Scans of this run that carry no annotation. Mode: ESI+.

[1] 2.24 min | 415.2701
88.113 = 3
89.120 = 5
119.087 = 17
295.192 = 100
355.112 = 5
355.228 = 18
355.248 = 14

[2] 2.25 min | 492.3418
86.101 = 6
251.050 = 5
307.114 = 5
363.159 = 3
363.186 = 3
400.165 = 5
415.107 = 5
433.285 = 4
475.305 = 17
492.339 = 100

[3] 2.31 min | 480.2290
117.070 = 9
207.033 = 6
223.066 = 12
281.044 = 10
297.074 = 10
355.070 = 13
361.184 = 5
389.173 = 5
452.219 = 7
480.229 = 100

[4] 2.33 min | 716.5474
133.085 = 3
184.072 = 3
503.297 = 3
656.290 = 7
681.442 = 3
698.455 = 3
699.517 = 18
707.936 = 6
707.972 = 3
716.545 = 100

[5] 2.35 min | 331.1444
91.053 = 28
98.983 = 38
149.015 = 4
149.024 = 27
176.988 = 27
206.089 = 10
220.124 = 100
235.146 = 38
252.996 = 29
254.998 = 12

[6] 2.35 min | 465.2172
165.048 = 16
220.123 = 47
235.149 = 85
237.160 = 15
281.103 = 5
321.204 = 23
331.138 = 96
331.161 = 17
361.191 = 100

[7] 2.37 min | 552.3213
88.115 = 16
120.085 = 3
432.209 = 9
455.115 = 23
455.136 = 8
511.201 = 25
511.230 = 4
552.324 = 100

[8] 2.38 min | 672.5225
133.088 = 6
467.332 = 5
489.362 = 5
612.451 = 5
637.409 = 5
655.323 = 22
655.490 = 50
672.515 = 100

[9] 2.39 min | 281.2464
69.073 = 15
98.977 = 48
133.106 = 17
147.116 = 18
150.020 = 31
161.003 = 18
239.156 = 49
245.231 = 87
263.234 = 100
264.135 = 24

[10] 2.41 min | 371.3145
55.059 = 26
59.063 = 100
62.065 = 36
268.126 = 56
311.127 = 61
311.244 = 61
326.292 = 62
371.317 = 22

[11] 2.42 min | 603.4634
321.212 = 100
603.462 = 61

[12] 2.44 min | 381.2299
172.943 = 19
320.185 = 9
321.210 = 100
381.228 = 3

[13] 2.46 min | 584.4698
163.113 = 2
203.145 = 3
204.147 = 4
219.175 = 100
220.178 = 80
511.295 = 3
567.447 = 2

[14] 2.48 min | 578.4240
119.084 = 29
133.065 = 10
263.129 = 7
265.136 = 5
309.280 = 12
340.126 = 19
520.265 = 15
532.271 = 13
533.279 = 100
543.382 = 52

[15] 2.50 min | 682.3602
337.024 = 1
393.089 = 1
525.176 = 3
581.240 = 14
637.303 = 22
682.360 = 100

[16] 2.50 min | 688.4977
171.103 = 6
227.130 = 25
397.223 = 57
415.231 = 26
483.344 = 6
483.366 = 43
626.289 = 6
653.461 = 38
671.474 = 15
688.494 = 100

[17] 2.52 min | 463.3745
165.093 = 10
403.205 = 100
403.236 = 10
427.355 = 95
446.110 = 5

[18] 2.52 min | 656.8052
525.177 = 3
526.179 = 5
527.185 = 9
581.240 = 9
582.243 = 10
583.245 = 35
637.301 = 21
639.310 = 100
654.327 = 3
656.807 = 6

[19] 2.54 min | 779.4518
143.154 = 100
659.271 = 8
659.300 = 5
719.292 = 23
735.269 = 5
738.249 = 3
779.457 = 23

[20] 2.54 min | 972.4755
525.179 = 4
581.240 = 19
637.302 = 100
638.309 = 2
654.330 = 28
972.476 = 22

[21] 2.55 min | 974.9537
581.239 = 19
637.303 = 100
638.302 = 26
639.310 = 18
640.313 = 8
654.331 = 17
655.335 = 5
659.285 = 68
966.431 = 5
974.955 = 73

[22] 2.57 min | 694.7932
393.085 = 3
407.264 = 3
525.167 = 7
579.536 = 100
581.227 = 6
581.250 = 19
637.307 = 40
656.274 = 20
686.294 = 15
694.797 = 40

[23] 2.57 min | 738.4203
102.093 = 12
102.129 = 40
337.020 = 3
469.111 = 2
525.178 = 10
581.240 = 36
637.304 = 100
659.267 = 4
659.291 = 12
735.983 = 2

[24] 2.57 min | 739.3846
102.093 = 13
102.130 = 47
338.034 = 12
581.240 = 14
582.241 = 25
582.264 = 22
637.288 = 24
638.301 = 100
659.277 = 23
739.374 = 59

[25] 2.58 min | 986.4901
581.241 = 11
637.300 = 100
638.305 = 2
654.290 = 2
654.329 = 30
659.288 = 4
660.283 = 4
676.278 = 3
682.361 = 93
986.497 = 48

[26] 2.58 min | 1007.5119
88.115 = 6
369.293 = 9
393.089 = 8
581.245 = 6
637.299 = 100
654.320 = 52
659.267 = 8
660.275 = 7
682.362 = 13
724.411 = 81

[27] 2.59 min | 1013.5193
581.240 = 14
637.305 = 35
638.298 = 10
659.293 = 25
736.408 = 48
736.436 = 11
893.278 = 10
974.427 = 13
974.928 = 100
1013.509 = 26

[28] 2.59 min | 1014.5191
637.279 = 31
637.303 = 100
638.313 = 53
736.413 = 19
737.403 = 35
738.420 = 30
974.942 = 20
975.918 = 22
1014.509 = 21
1014.527 = 25

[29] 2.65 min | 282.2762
88.117 = 12
153.095 = 8
162.005 = 11
180.976 = 38
183.150 = 9
199.143 = 18
247.118 = 11
247.243 = 12
265.128 = 8
282.279 = 100

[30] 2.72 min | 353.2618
59.067 = 2
109.099 = 1
127.087 = 2
128.953 = 1
202.923 = 3
232.919 = 1
280.098 = 3
293.061 = 3
293.077 = 1
353.265 = 100

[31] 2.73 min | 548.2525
119.086 = 24
133.064 = 5
263.127 = 8
307.119 = 3
340.132 = 2
397.197 = 9
411.177 = 6
531.270 = 100
548.254 = 16

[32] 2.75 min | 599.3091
69.046 = 33
69.082 = 4
119.088 = 20
320.890 = 6
397.199 = 26
531.271 = 70
531.295 = 8
599.316 = 100

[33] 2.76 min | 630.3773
83.086 = 1
100.113 = 14
119.086 = 12
133.063 = 2
263.131 = 5
307.119 = 3
397.199 = 7
411.179 = 3
531.271 = 54
630.375 = 100

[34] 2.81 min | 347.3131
98.985 = 56
139.005 = 23
151.093 = 18
199.059 = 16
264.209 = 17
279.090 = 17
330.007 = 100
330.087 = 23
330.259 = 20
347.313 = 43

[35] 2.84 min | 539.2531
107.055 = 3
115.053 = 2
131.085 = 2
144.058 = 3
159.081 = 26
175.016 = 8
231.077 = 10
253.122 = 4
483.187 = 20
539.253 = 100

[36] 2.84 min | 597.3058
59.064 = 9
455.131 = 12
535.139 = 3
537.263 = 1
597.305 = 100

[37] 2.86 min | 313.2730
59.065 = 4
65.041 = 3
91.055 = 69
121.029 = 3
149.023 = 100
205.084 = 18
212.126 = 6
239.068 = 5
313.268 = 5

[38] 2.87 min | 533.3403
119.084 = 46
120.089 = 24
121.090 = 5
133.069 = 4
264.139 = 7
308.120 = 9
319.107 = 5
399.219 = 13
413.187 = 15
533.346 = 100

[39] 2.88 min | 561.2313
437.133 = 5
441.094 = 3
516.946 = 5
561.233 = 100

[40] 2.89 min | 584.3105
159.079 = 14
175.017 = 8
231.078 = 3
373.094 = 9
419.953 = 5
479.933 = 3
483.193 = 11
539.249 = 100
548.993 = 4
584.313 = 75

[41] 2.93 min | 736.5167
100.112 = 4
309.270 = 13
309.286 = 21
419.225 = 1
719.446 = 5
719.479 = 6
719.502 = 31
736.514 = 100

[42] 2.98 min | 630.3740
83.088 = 3
100.113 = 18
119.087 = 11
237.158 = 3
263.122 = 4
397.204 = 3
397.213 = 3
411.173 = 3
531.268 = 70
630.376 = 100

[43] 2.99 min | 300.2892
121.098 = 12
123.120 = 6
149.136 = 8
209.182 = 11
247.239 = 29
265.250 = 39
283.157 = 8
283.172 = 39
283.264 = 100
300.292 = 20

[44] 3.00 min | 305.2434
88.119 = 12
96.962 = 3
113.061 = 7
125.104 = 14
138.999 = 4
139.008 = 11
305.242 = 100

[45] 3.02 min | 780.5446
309.276 = 15
371.228 = 4
720.471 = 12
763.481 = 14
763.522 = 57
763.539 = 12
763.568 = 12
780.537 = 100

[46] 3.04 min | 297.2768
59.069 = 57
121.107 = 26
150.028 = 100
196.140 = 20
210.166 = 34
237.205 = 29
279.233 = 40
280.170 = 40
280.200 = 32
297.279 = 81

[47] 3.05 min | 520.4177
309.279 = 100
503.295 = 4
503.388 = 21
520.419 = 50

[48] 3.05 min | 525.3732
405.229 = 14
421.178 = 5
465.157 = 8
465.246 = 12
481.248 = 2
484.212 = 2
525.375 = 100

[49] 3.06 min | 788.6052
184.075 = 10
227.132 = 3
603.526 = 2
728.457 = 4
752.482 = 5
752.522 = 4
770.501 = 7
770.525 = 2
771.566 = 4
788.599 = 100

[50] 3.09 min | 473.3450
59.062 = 100
310.221 = 40
420.225 = 46

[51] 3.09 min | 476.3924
309.277 = 100
459.365 = 29
476.392 = 26

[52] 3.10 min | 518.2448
117.069 = 4
119.086 = 2
282.126 = 10
282.138 = 8
310.122 = 39
324.137 = 6
490.255 = 14
518.246 = 100

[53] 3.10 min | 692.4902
283.173 = 12
309.278 = 53
577.506 = 3
675.459 = 94
692.489 = 100

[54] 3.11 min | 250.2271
69.074 = 1
107.059 = 6
117.058 = 4
124.086 = 28
166.134 = 28
208.180 = 46
250.229 = 100

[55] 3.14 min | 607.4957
310.276 = 2
323.224 = 74
414.251 = 3
547.244 = 7
590.437 = 10
607.487 = 100

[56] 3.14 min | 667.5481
88.076 = 4
88.112 = 11
219.171 = 5
309.203 = 75
323.225 = 100
341.235 = 10
365.233 = 5
482.229 = 4
607.491 = 63
607.516 = 23

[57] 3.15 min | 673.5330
329.220 = 3
329.244 = 100
367.273 = 9
367.295 = 6
389.259 = 7
613.507 = 7
673.527 = 93

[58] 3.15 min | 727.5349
309.206 = 11
323.225 = 13
383.240 = 5
443.253 = 4
443.272 = 7
484.363 = 4
607.491 = 15
667.513 = 100
689.491 = 3
727.539 = 11

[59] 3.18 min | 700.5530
313.139 = 2
437.331 = 3
571.234 = 4
589.213 = 3
640.294 = 8
659.287 = 61
683.354 = 3
683.462 = 3
683.523 = 10
700.550 = 100

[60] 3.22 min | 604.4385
309.279 = 63
587.411 = 100
604.439 = 34

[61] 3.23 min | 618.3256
88.120 = 3
351.984 = 2
518.242 = 4
601.326 = 2
618.333 = 100

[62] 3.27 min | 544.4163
69.074 = 3
199.098 = 2
235.115 = 2
309.276 = 63
310.284 = 100
440.213 = 6
484.198 = 3
499.357 = 72

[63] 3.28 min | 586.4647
88.113 = 33
119.088 = 10
289.256 = 15
438.192 = 28
453.348 = 28
526.325 = 40
551.345 = 10
569.373 = 100
569.399 = 74

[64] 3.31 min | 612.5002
119.090 = 5
356.049 = 7
456.984 = 10
457.015 = 13
487.056 = 13
487.075 = 22
567.234 = 6
567.253 = 21
595.471 = 44
612.509 = 100

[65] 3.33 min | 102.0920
58.069 = 12
60.048 = 100
60.084 = 21
74.100 = 8
84.084 = 2
102.094 = 92

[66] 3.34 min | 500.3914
88.112 = 7
109.097 = 6
109.104 = 7
227.115 = 6
309.276 = 26
310.272 = 28
310.283 = 78
455.330 = 100
455.356 = 45
500.391 = 49

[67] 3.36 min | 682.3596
133.062 = 2
279.122 = 1
531.282 = 8
581.243 = 5
637.299 = 10
637.334 = 11
665.330 = 6
682.357 = 100

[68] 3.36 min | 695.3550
59.063 = 10
580.533 = 27
695.350 = 100

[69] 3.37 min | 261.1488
98.976 = 100
99.976 = 40
139.008 = 24
158.990 = 25
159.038 = 67
261.147 = 32

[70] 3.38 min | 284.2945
88.111 = 15
142.092 = 7
159.147 = 7
161.091 = 12
183.113 = 8
239.147 = 20
249.194 = 24
267.149 = 12
267.201 = 28
284.294 = 100

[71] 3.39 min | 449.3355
59.064 = 60
225.142 = 3
264.939 = 9
389.112 = 7
389.352 = 15
449.340 = 100

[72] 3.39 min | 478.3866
88.114 = 100
419.232 = 6
478.392 = 91

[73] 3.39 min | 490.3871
100.117 = 12
490.389 = 100

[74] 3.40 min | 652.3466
59.060 = 5
88.115 = 14
652.355 = 100

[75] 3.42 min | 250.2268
83.064 = 7
124.087 = 41
149.069 = 5
166.102 = 4
166.132 = 52
206.161 = 2
208.182 = 44
250.226 = 100

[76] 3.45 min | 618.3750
88.113 = 21
263.131 = 2
531.274 = 2
618.375 = 100

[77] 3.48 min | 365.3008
136.077 = 2
181.098 = 2
198.118 = 3
261.006 = 4
265.156 = 2
282.176 = 3
282.212 = 3
323.215 = 8
347.215 = 3
365.303 = 100

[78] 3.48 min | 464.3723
74.099 = 17
165.090 = 40
207.037 = 4
223.065 = 9
341.017 = 42
404.360 = 5
429.084 = 100
429.375 = 54
431.082 = 14
447.095 = 36

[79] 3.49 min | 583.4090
169.102 = 4
219.174 = 5
413.259 = 7
510.183 = 5
548.408 = 6
565.396 = 35
565.421 = 9
566.212 = 10
566.256 = 57
583.411 = 100

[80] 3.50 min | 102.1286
53.005 = 2
57.073 = 2
58.069 = 7
60.048 = 54
60.085 = 16
72.084 = 1
72.090 = 1
74.100 = 5
102.129 = 100

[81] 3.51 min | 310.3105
84.079 = 6
95.086 = 6
100.118 = 5
101.062 = 8
198.092 = 9
275.267 = 7
293.173 = 69
293.198 = 19
293.242 = 7
310.307 = 100

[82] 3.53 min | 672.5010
171.105 = 9
227.127 = 12
381.223 = 20
399.231 = 32
467.372 = 35
483.373 = 34
637.451 = 42
637.473 = 12
655.477 = 14
672.508 = 100

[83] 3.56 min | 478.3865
88.113 = 79
371.107 = 3
460.428 = 3
478.391 = 100

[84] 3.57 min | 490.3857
83.089 = 13
100.114 = 49
149.021 = 3
391.283 = 8
490.384 = 100

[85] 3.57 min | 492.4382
102.130 = 34
251.045 = 18
307.106 = 13
307.114 = 13
363.171 = 50
397.083 = 8
419.233 = 35
457.186 = 23
475.297 = 100
492.443 = 80

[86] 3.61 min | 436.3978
71.093 = 3
113.131 = 3
121.027 = 2
149.023 = 99
167.031 = 9
195.124 = 3
261.151 = 5
279.155 = 15
391.282 = 100
419.367 = 15

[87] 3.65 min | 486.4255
88.108 = 15
88.115 = 100
123.125 = 18
365.987 = 46
399.258 = 16
486.426 = 44

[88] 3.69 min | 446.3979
88.114 = 22
165.096 = 14
280.170 = 5
345.268 = 6
384.055 = 6
401.341 = 100
411.210 = 7
418.175 = 9
428.370 = 54
429.292 = 8

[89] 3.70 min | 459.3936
59.064 = 32
69.047 = 11
81.072 = 6
88.111 = 4
149.032 = 9
165.091 = 9
376.192 = 18
399.044 = 19
442.337 = 20
459.399 = 100

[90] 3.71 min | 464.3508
74.097 = 27
165.089 = 43
341.011 = 9
423.320 = 100
429.096 = 10
429.361 = 19
429.385 = 24
431.087 = 6
447.093 = 9
447.118 = 10

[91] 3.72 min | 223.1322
77.040 = 6
91.059 = 4
102.968 = 7
121.066 = 10
148.046 = 9
149.025 = 47
177.054 = 22
181.979 = 4
205.121 = 100
223.133 = 61

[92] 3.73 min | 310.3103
101.063 = 4
167.053 = 4
209.109 = 5
219.112 = 4
265.186 = 5
268.121 = 5
275.165 = 5
293.174 = 31
293.198 = 6
310.310 = 100

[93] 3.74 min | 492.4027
102.129 = 91
251.048 = 29
307.108 = 39
363.173 = 100
411.095 = 32
419.228 = 44
457.174 = 22
475.188 = 20
475.302 = 83
492.398 = 53

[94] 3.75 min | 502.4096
119.083 = 4
155.106 = 17
209.079 = 5
229.142 = 29
313.270 = 23
444.357 = 4
444.373 = 6
467.370 = 100
469.279 = 6
485.412 = 4

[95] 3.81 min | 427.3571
100.114 = 6
165.089 = 17
260.996 = 7
295.199 = 22
296.988 = 5
304.970 = 5
349.031 = 8
365.000 = 5
367.077 = 5
427.354 = 100

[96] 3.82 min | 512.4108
88.114 = 3
133.088 = 3
177.108 = 4
309.274 = 10
327.212 = 31
454.096 = 3
495.394 = 7
512.407 = 100

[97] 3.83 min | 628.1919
207.033 = 13
223.062 = 22
267.002 = 22
281.053 = 19
341.020 = 15
355.068 = 79
371.100 = 100
429.091 = 11
445.118 = 31
628.192 = 87

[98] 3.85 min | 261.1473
98.976 = 100
99.981 = 30
140.001 = 19
141.000 = 23
159.037 = 17
159.998 = 15
160.032 = 15
201.029 = 14
201.067 = 16
261.145 = 28

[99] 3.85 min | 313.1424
91.056 = 50
128.952 = 4
149.022 = 100
205.084 = 33
252.998 = 12
296.233 = 5
313.142 = 31

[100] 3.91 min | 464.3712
74.099 = 35
88.115 = 4
343.023 = 3
346.167 = 7
381.217 = 5
404.128 = 6
404.363 = 4
447.110 = 2
464.364 = 100

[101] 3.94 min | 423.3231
84.081 = 88
109.098 = 60
151.076 = 23
171.112 = 100
205.115 = 82
363.035 = 73

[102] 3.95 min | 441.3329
163.149 = 9
423.317 = 10
423.343 = 20
441.333 = 100

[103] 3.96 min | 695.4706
219.179 = 62
305.201 = 15
579.538 = 7
580.530 = 100
580.554 = 57
678.458 = 22

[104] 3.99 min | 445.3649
165.091 = 50
205.123 = 13
296.997 = 8
340.297 = 17
340.980 = 6
386.310 = 9
410.326 = 29
410.341 = 16
427.353 = 100
445.362 = 77

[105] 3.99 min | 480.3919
88.081 = 4
88.114 = 55
89.119 = 20
209.116 = 4
281.043 = 5
297.086 = 5
445.367 = 31
462.408 = 15
463.386 = 9
480.389 = 100

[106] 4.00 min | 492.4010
102.129 = 100
149.026 = 7
251.048 = 13
307.111 = 23
363.175 = 42
369.009 = 12
391.283 = 12
419.225 = 30
475.295 = 58
492.401 = 89

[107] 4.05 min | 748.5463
184.072 = 14
341.096 = 3
730.530 = 13
748.542 = 100

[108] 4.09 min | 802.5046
59.064 = 39
59.073 = 27
184.073 = 100
309.292 = 25
617.495 = 22
617.519 = 52
717.295 = 38
758.271 = 19

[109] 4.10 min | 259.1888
88.113 = 8
98.978 = 51
116.953 = 8
157.972 = 16
158.014 = 100
158.090 = 12
177.082 = 10
180.982 = 6
199.050 = 10
242.144 = 15

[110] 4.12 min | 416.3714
88.113 = 21
159.089 = 2
255.186 = 5
337.309 = 21
381.314 = 11
381.333 = 3
399.247 = 11
399.325 = 100
416.372 = 99

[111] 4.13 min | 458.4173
88.115 = 100
123.114 = 29
165.097 = 23
398.301 = 24
423.301 = 44
423.342 = 30
423.368 = 61
441.281 = 32
441.346 = 19
458.422 = 74

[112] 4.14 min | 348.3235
98.986 = 15
110.072 = 10
113.058 = 52
149.134 = 9
174.988 = 30
176.989 = 22
253.008 = 7
330.999 = 19
331.013 = 79
348.319 = 100

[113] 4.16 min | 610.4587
211.146 = 7
266.994 = 9
283.201 = 9
355.078 = 12
361.250 = 19
427.289 = 13
485.337 = 10
565.400 = 100
593.269 = 22
610.458 = 47

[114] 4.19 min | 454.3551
301.132 = 4
396.297 = 12
413.266 = 100
419.386 = 3
437.352 = 3
454.359 = 18

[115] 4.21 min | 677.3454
59.064 = 44
227.198 = 40
283.159 = 23
553.029 = 32
615.097 = 100
617.174 = 100

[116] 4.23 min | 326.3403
57.039 = 3
59.052 = 3
88.113 = 12
164.993 = 2
175.107 = 2
175.134 = 8
197.086 = 2
225.128 = 16
309.221 = 26
326.343 = 100

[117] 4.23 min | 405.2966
71.086 = 23
85.103 = 8
149.022 = 24
152.917 = 11
261.156 = 5
282.049 = 5
322.179 = 21
322.213 = 5
363.166 = 9
405.294 = 100

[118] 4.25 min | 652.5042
88.075 = 3
88.114 = 100
463.334 = 6
635.375 = 7

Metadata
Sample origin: Homo sapiens
Method: positive ion mode
Material: white adipose tissue
Treatment: vehicle control (untreated)
Title: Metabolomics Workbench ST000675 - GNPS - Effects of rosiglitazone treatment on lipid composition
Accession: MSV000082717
